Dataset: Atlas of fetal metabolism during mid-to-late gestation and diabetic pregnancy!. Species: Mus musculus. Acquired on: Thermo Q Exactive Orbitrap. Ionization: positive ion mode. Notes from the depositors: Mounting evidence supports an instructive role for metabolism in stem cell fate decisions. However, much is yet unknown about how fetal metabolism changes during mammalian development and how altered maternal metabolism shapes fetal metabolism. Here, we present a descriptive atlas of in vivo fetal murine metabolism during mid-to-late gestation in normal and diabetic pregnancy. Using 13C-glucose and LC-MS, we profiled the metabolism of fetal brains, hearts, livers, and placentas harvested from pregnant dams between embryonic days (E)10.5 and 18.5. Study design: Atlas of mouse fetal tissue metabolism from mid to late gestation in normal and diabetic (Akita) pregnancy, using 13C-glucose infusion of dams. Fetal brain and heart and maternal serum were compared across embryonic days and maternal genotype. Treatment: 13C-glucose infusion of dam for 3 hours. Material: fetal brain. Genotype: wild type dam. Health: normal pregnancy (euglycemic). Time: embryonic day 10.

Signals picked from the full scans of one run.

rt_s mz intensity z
274 220.101 2.2e4 -
274 151.086 1.1e4 -
278 118.120 1.5e5 -
278 164.092 7.8e4 -
278 127.123 3.0e4 -
278 145.049 2.3e4 -
278 132.057 2.0e4 -
278 206.053 1.8e4 -
278 161.092 1.7e4 -
278 221.104 1.5e4 -
278 299.171 1.3e4 -
278 87.056 9.0e3 -
281 132.142 1.2e5 -
281 132.118 1.2e5 -
281 204.201 1.1e5 1
281 204.155 1.0e5 1
281 370.233 8.2e4 -
281 146.081 7.3e4 -
281 204.133 7.2e4 -
281 132.107 5.9e4 -
281 190.082 5.6e4 -
281 186.112 5.5e4 -
281 102.067 3.0e4 -
281 205.121 2.9e4 -
281 128.071 2.6e4 -
281 210.079 2.2e4 -
281 115.123 1.7e4 -
281 122.069 1.5e4 -
281 413.373 1.5e4 -
281 350.192 1.4e4 -
281 240.108 1.3e4 -
281 171.172 1.2e4 -
284 186.160 4.8e4 -
284 241.079 4.5e4 -
284 259.103 4.3e4 -
284 342.311 4.2e4 -
284 319.054 3.9e4 -
284 204.043 3.8e4 -
284 514.311 2.4e4 -
284 204.085 2.3e4 -
